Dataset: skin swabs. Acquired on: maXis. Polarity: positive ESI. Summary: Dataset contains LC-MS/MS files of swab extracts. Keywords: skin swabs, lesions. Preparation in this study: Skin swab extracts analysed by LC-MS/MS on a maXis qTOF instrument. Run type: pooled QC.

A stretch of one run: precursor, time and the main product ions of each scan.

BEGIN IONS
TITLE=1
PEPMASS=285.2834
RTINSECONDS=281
240.2310 999
241.2349 119
84.0845 77
245.0756 75
125.0933 62
217.1033 58
229.1397 56
131.1138 54
240.1829 54
238.1055 48
242.2386 45
251.2362 44
197.1334 36
151.0754 33
END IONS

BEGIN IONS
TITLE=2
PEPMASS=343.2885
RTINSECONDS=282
240.2328 999
241.2340 250
226.2162 119
183.1717 86
242.2382 70
281.1412 52
240.2770 50
301.1797 49
255.8293 48
201.8893 42
270.1891 41
228.1212 40
309.2115 40
233.0034 37
308.2556 34
147.1001 32
END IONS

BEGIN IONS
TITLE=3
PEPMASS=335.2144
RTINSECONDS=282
289.2169 999
271.2062 585
317.2133 400
272.2085 246
219.1023 218
273.2126 200
189.1285 169
290.2186 151
243.2084 131
187.1445 125
149.1378 115
191.1438 102
147.1172 100
163.1077 99
153.0891 97
109.0994 96
181.1331 90
215.1416 88
317.0633 88
250.1231 85
319.2376 81
272.8774 79
301.2176 78
123.1187 77
208.1449 76
279.2305 75
227.1567 70
291.2345 70
175.1145 68
201.1823 68
202.1395 68
287.2034 67
84.9598 64
257.1460 62
158.0689 61
159.1132 60
END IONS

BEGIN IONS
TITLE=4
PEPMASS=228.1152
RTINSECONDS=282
147.0852 999
186.9540 609
110.1035 503
145.9314 481
215.1438 383
212.2354 225
END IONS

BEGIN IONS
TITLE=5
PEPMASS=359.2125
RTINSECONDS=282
359.2153 999
357.2090 533
226.2136 222
262.0789 144
267.1810 140
297.2474 133
133.0950 121
157.0847 121
203.0720 113
339.2349 106
287.2741 102
238.2138 101
147.1004 100
253.1510 89
260.0551 73
272.9175 73
299.2337 71
342.2438 71
231.1393 70
307.1890 67
258.2342 16
END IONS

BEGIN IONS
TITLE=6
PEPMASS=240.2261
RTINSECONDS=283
115.0742 999
221.0823 892
232.1680 514
END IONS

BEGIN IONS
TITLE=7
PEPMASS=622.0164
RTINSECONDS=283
619.4326 999
331.9515 788
177.1177 724
392.6743 707
542.0146 616
237.0728 599
158.0345 567
456.0469 529
89.0599 508
441.2724 475
133.0048 464
228.0652 459
314.3117 448
291.9371 432
602.4433 432
263.0829 426
393.9698 421
158.0760 416
255.9493 400
286.9573 378
165.8842 373
221.1188 367
307.1163 367
478.0013 367
265.1647 356
592.3390 351
306.1961 335
579.0723 329
455.9787 319
423.2664 313
424.6631 313
434.2118 313
245.9346 308
521.1659 308
578.9957 302
330.2201 297
END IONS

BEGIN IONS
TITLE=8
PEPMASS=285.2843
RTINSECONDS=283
240.2323 999
84.0431 332
88.0754 270
262.9232 250
144.1299 217
203.0500 194
90.9454 165
170.0884 150
268.1953 147
270.2372 141
183.1735 106
229.1186 91
END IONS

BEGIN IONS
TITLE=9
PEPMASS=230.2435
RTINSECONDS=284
216.1247 999
184.0997 823
228.2907 812
227.1857 648
187.9509 362
212.1355 198
END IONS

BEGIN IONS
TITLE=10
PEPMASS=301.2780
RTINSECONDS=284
240.2326 999
241.2342 108
END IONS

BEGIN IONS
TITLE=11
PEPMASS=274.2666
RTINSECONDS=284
212.2348 999
255.2055 992
188.1488 657
219.1314 628
197.1393 564
256.9532 557
191.9404 528
END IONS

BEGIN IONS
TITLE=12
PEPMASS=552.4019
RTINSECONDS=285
552.4100 999
358.1263 96
527.0182 80
373.1795 76
453.9549 74
254.2144 66
531.6913 64
338.2211 61
257.1640 60
115.9639 58
417.2395 58
370.2162 58
340.1981 54
185.1403 50
206.1468 50
485.2904 50
237.0772 49
451.0550 49
271.2394 48
339.9828 47
320.9449 46
456.1501 44
366.2419 40
234.1271 40
514.1891 40
355.2949 38
133.0855 38
503.2925 38
470.2382 37
550.2243 36
219.0641 35
410.8301 34
428.3057 33
411.9319 32
436.9227 32
307.0632 30
END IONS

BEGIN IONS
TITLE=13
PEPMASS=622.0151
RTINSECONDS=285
133.0857 999
540.0106 786
237.0765 661
619.4204 582
618.3930 537
80.0517 497
619.4095 497
578.3150 482
283.1097 477
226.0680 472
580.4080 467
331.9543 452
195.1033 443
227.1366 422
231.1678 422
194.0555 398
330.9338 393
269.9333 388
427.1602 388
311.9470 378
251.1443 368
558.0268 368
393.9582 363
589.0506 358
322.1438 353
332.9203 353
501.1982 353
304.1633 338
433.2520 338
477.9771 333
597.8093 333
215.1295 328
286.9386 328
385.1069 328
373.9569 318
381.2462 318
END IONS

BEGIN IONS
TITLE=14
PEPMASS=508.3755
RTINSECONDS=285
508.3815 999
493.3617 456
464.3845 350
349.1934 273
499.7454 270
505.3309 252
495.9356 236
473.1524 228
397.2386 220
394.2559 217
435.2305 217
294.1835 209
340.1978 193
465.2994 193
149.0288 180
147.1034 178
258.1295 178
293.2029 172
471.1609 162
117.0486 154
454.2811 154
294.2043 151
501.8351 148
506.2203 148
505.2603 140
305.1945 132
391.2016 132
484.1118 132
401.0100 125
387.1512 122
418.3244 111
228.1235 109
504.1780 103
479.6655 85
254.2087 72
146.1186 53
END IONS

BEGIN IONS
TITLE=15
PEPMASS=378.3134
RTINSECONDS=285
90.0652 999
259.1490 999
329.1711 817
287.2713 810
233.1081 749
270.2423 704
125.0998 673
229.1576 651
376.2885 636
300.2170 530
274.2707 507
101.0675 469
362.2365 462
309.2545 424
376.3379 416
332.2530 394
318.2961 371
356.0106 363
358.9178 318
178.9731 310
186.0148 280
318.1969 106
END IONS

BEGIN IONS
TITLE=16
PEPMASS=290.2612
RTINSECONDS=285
175.1062 999
147.1127 976
272.2797 965
137.1373 944
267.0895 888
242.2611 866
242.2440 777
268.1106 766
273.2718 721
288.2634 721
271.9420 688
END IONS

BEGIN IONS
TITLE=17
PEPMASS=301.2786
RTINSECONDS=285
240.2330 999
241.2363 225
255.2081 84
256.2118 79
240.2708 68
183.1727 65
199.1439 60
177.0843 51
283.1656 48
231.1409 47
267.2782 47
258.9499 42
218.1215 39
214.1626 38
215.0548 36
217.1215 36
122.0251 36
131.0825 35
187.1364 34
222.8632 33
245.1519 33
170.1126 33
END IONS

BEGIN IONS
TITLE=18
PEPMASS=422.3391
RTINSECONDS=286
286.2747 999
420.3325 448
330.2999 400
287.2811 328
383.1426 240
104.0685 211
374.3231 211
146.1108 208
176.1252 201
317.6913 201
223.1100 180
280.0518 168
256.2583 165
403.7798 165
369.1258 156
281.1111 148
150.1279 146
341.2436 136
420.3809 136
212.2343 129
103.0784 117
331.2990 117
405.7684 110
253.2367 86
111.1165 81
153.1436 79
81.0332 67
355.8963 67
END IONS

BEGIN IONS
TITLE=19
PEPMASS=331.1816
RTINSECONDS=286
285.1840 999
279.2273 575
297.2859 474
315.1922 399
225.0866 369
151.1541 365
100.0733 353
279.0719 332
313.1830 319
123.1225 311
287.1993 294
295.0000 294
269.1115 285
152.0075 277
279.2498 273
293.1504 252
239.1847 239
311.2729 214
151.1089 193
END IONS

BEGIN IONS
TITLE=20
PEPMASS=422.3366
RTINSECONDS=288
331.1333 999
228.1197 962
330.2979 953
103.0765 943
223.0764 831
420.3253 803
294.1401 794
155.0832 710
381.6672 710
215.1019 691
254.1606 691
375.2203 682
420.3723 598
379.1530 551
239.1591 486
371.1428 476
374.2055 476
323.2139 420
240.0616 401
END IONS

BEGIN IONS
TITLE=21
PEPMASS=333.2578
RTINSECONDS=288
317.2143 999
271.2050 427
279.2318 427
109.0981 397
93.0664 386
269.1982 375
182.1061 368
151.1179 364
243.2202 357
147.1176 342
212.2220 334
289.1784 334
169.1210 330
131.0819 323
299.1954 308
149.1360 282
238.1389 282
201.1303 279
259.1434 279
315.2454 279
201.1493 267
207.1478 267
290.2079 264
297.1857 245
209.1277 238
281.0487 238
331.1682 238
149.0854 227
268.1392 227
195.1139 215
211.1454 215
225.1650 215
289.2201 212
261.2193 200
319.2145 193
145.0473 171
END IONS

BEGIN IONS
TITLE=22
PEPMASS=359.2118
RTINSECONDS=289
341.2039 999
255.2481 752
319.2333 739
357.1989 739
273.2193 537
207.0304 423
355.2268 365
338.2475 339
323.1996 335
317.1610 321
299.1144 299
352.1903 282
342.2092 277
357.2632 264
185.1303 238
227.2183 238
262.7853 216
297.2509 202
357.3244 132
258.7091 70
END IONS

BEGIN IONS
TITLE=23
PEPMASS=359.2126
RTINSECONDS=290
226.2166 999
359.2159 930
357.1998 692
240.2321 689
176.1224 179
315.2592 167
339.1876 145
86.0622 125
245.1711 122
227.1263 98
343.2263 98
241.2385 91
317.1713 90
319.2324 86
341.2130 86
297.2603 83
254.1659 82
342.2943 80
227.2323 79
241.1533 73
195.0936 72
315.2145 69
318.1984 50
END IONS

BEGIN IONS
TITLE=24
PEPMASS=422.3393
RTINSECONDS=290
256.0552 999
101.0606 823
211.1062 605
318.1003 562
335.1564 537
419.7770 521
360.2224 479
103.0745 462
343.2521 437
369.9850 420
333.0987 319
265.0714 294
END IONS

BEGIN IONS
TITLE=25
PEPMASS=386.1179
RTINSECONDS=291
229.1101 999
265.1361 449
309.2198 404
233.1331 396
147.1012 391
386.1157 391
230.1176 314
231.1257 314
191.1251 306
322.1825 306
323.1837 285
293.1668 273
321.2276 273
298.8734 265
110.0585 241
229.9134 228
305.1275 228
351.2097 228
311.0840 208
304.2477 155
END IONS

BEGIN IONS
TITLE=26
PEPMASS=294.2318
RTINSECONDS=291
155.1420 999
248.1495 986
203.1011 923
264.0035 756
151.9165 307
END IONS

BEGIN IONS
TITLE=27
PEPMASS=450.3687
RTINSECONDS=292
300.2877 999
300.2131 381
301.2886 349
399.2654 349
323.2205 333
344.3119 317
329.0433 311
408.0312 266
372.2058 257
266.1792 254
407.7281 244
235.1468 235
391.7559 232
395.9760 228
409.2416 219
283.1166 216
389.3532 206
238.2555 200
411.1597 194
416.3076 187
405.2493 178
448.2900 174
388.3495 165
263.8071 146
379.1800 140
435.2909 136
256.8087 92
390.3633 92
431.3405 76
431.3062 67
END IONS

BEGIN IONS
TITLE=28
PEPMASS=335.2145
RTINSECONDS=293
271.2058 999
289.2172 529
307.2299 473
185.1311 371
113.0955 328
317.2075 234
290.2206 211
272.2069 169
187.1468 163
169.0958 144
273.2199 144
175.1492 131
253.1959 122
333.2269 121
274.2257 98
308.2246 97
147.1210 94
143.0817 89
197.1339 89
229.1993 80
299.1997 79
183.1151 77
201.1618 76
318.2142 76
203.1449 72
289.3596 71
159.1142 69
261.2271 69
231.1324 68
243.1332 68
212.1477 66
271.2456 65
204.1438 63
287.2211 61
248.1736 60
203.1802 58
END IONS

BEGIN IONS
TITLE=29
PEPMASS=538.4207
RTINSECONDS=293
300.2881 999
388.3407 976
256.2624 950
133.0863 448
344.3105 373
193.0475 332
520.4275 320
183.0616 309
228.1291 309
433.1631 289
177.1112 260
206.0591 260
249.1788 260
450.0547 254
87.0840 240
533.4954 240
455.3183 234
278.1717 231
149.9176 228
521.1263 228
531.3578 228
284.1376 219
476.2965 219
432.3602 217
133.1116 211
480.4504 211
358.1327 205
467.1625 193
502.3092 193
257.2733 188
496.2768 188
521.4312 188
237.0771 182
182.1574 176
356.0674 176
282.2384 173
END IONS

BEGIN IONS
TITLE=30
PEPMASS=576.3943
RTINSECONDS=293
408.2259 999
287.1464 707
331.1684 346
400.2978 331
409.2206 294
332.1652 287
133.0839 241
259.0055 207
488.3496 192
196.1827 187
129.0897 179
177.1117 179
243.1189 179
189.0403 175
244.1132 161
444.3138 151
402.3041 148
557.2900 146
163.0716 144
449.2970 135
228.1281 131
385.1010 131
286.0730 128
377.4333 123
401.3741 120
223.1508 118
370.7379 118
171.0697 115
173.0797 113
333.1714 113
355.1570 113
416.7143 113
126.0927 112
376.1911 112
288.1548 105
514.3554 105
END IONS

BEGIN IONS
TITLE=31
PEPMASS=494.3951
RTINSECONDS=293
345.2100 999
301.3009 818
206.0958 732
256.2639 645
393.1838 608
251.0002 565
367.1864 565
103.0728 558
109.0682 536
492.4448 536
358.0723 514
157.1042 507
305.1873 507
159.0520 492
410.2305 449
422.2889 427
368.1401 405
457.1887 391
476.3184 384
491.3003 377
451.1446 369
341.1418 362
142.9505 340
456.3127 319
309.1680 304
370.0757 87
END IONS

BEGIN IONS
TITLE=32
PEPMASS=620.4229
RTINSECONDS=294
452.2434 999
243.1210 455
133.0856 415
444.3250 353
453.2607 349
287.1418 163
375.1971 160
393.9747 160
332.1711 150
415.9888 148
193.0529 147
400.3054 146
273.1256 142
124.0809 138
253.7717 134
155.1039 124
391.1683 117
219.1003 113
289.2191 111
540.0030 105
228.1208 104
369.8155 103
416.9705 103
276.1384 101
256.1306 96
598.0373 96
429.1123 91
135.1112 90
306.1328 88
345.1955 88
394.9436 88
478.9753 88
232.1097 87
518.1459 87
376.2059 86
541.2391 83
END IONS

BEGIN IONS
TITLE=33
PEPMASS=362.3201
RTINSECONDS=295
226.2165 999
212.2345 499
177.1187 139
225.1133 131
215.0776 130
240.2240 117
213.2415 111
287.0987 103
301.2059 96
321.1043 80
325.2409 76
227.2225 75
319.2415 73
290.2154 58
360.2154 54
316.1987 46
254.8774 35
END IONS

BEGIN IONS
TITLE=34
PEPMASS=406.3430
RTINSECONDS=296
212.2367 999
213.2412 207
351.1943 89
218.0068 58
314.3011 56
162.0231 55
292.2069 53
404.2588 50
135.0556 44
382.2733 43
361.1778 38
END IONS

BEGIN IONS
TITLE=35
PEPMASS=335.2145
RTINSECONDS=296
318.2190 999
317.2110 948
271.2037 907
335.2181 853
173.1376 439
159.1210 341
170.1065 300
272.2279 276
289.2355 246
190.1323 244
215.1431 238
229.1641 225
197.1526 222
158.0744 208
317.1345 206
254.0471 195
279.2436 195
83.0222 192
125.1359 187
227.1844 187
243.2065 179
312.8805 179
85.0283 173
145.0573 171
333.2463 171
163.1104 168
103.0735 160
119.0808 157
187.1445 154
299.2039 154
151.1088 149
277.1952 149
301.1749 146
269.1889 141
187.1056 133
332.2448 130
END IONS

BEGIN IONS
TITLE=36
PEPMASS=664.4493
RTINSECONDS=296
664.4589 999
496.2732 628
444.3329 372
287.1498 210
89.0595 130
332.1752 130
495.2636 126
400.3058 125
385.0830 121
288.1401 113
622.0349 113
488.3490 106
206.0552 101
401.3062 94
661.1514 93
204.0690 77
243.1192 77
497.2644 77
557.2913 74
595.2586 72
487.3459 71
478.2533 70
217.1251 70
386.1083 70
662.4741 67
96.9210 67
231.0797 66
604.3597 64
201.1147 63
397.2477 63
497.2984 62
205.1252 61
385.2301 61
479.7932 61
199.0981 60
228.1186 60
END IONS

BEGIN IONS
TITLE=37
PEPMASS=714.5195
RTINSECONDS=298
476.3956 999
193.0488 791
520.4332 691
133.0808 664
389.3501 564
177.1087 527
712.5089 516
585.2495 471
327.1578 464
638.0347 442
228.1167 427
235.1610 420
639.1432 356
478.3913 338
499.2651 316
503.1253 308
87.0429 290
564.4335 290
676.1683 290
635.0609 279
319.1290 275
388.3327 267
567.2101 267
325.1241 260
341.0757 256
331.1036 252
529.1785 252
655.2813 249
433.3721 241
523.2690 241
351.0759 238
359.2233 234
423.0932 227
82.9421 223
249.1565 223
409.0888 219
END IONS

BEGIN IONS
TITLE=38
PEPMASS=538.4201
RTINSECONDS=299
212.2371 999
206.0553 304
89.0612 294
396.1756 256
306.1600 246
161.1171 240
212.2094 219
502.2303 219
134.0861 211
169.0815 208
256.9348 200
342.1513 200
147.1041 198
251.0051 184
145.1025 182
441.2667 179
235.1173 171
177.0919 163
213.2422 163
355.1839 160
111.0795 155
322.9888 155
533.5167 152
145.1223 144
535.3485 139
270.0599 136
285.1645 136
172.0291 134
455.1299 112
340.1652 110
534.1802 72
END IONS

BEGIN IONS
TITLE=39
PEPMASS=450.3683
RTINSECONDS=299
212.2340 999
219.1155 375
431.2112 345
341.2117 342
89.0599 325
296.1826 315
448.3630 312
177.1104 242
256.2708 242
367.2221 242
325.2239 236
186.9559 222
273.0996 216
403.1104 203
428.0685 203
133.0838 193
228.1171 193
346.2934 189
388.2411 189
220.1522 176
410.0745 176
415.2344 176
344.2295 169
404.3096 159
409.1137 159
353.9937 153
369.7914 153
252.0061 119
159.0306 80
END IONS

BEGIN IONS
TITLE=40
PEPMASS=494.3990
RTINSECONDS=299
212.2425 999
213.2459 881
125.0413 819
136.0645 651
369.2332 612
446.6608 544
461.1822 516
133.0849 511
129.0546 494
85.0626 488
313.2402 471
99.0793 460
89.0589 455
274.2273 455
286.0763 421
476.8514 421
349.9753 415
103.0700 404
223.0997 404
254.2428 393
440.1546 387
183.1374 382
417.2417 376
446.3794 348
269.1736 337
418.3454 337
229.1241 331
370.1642 320
472.1454 320
245.1364 309
477.2897 281
453.1462 275
488.0813 269
228.1203 258
268.9786 247
329.1340 202
END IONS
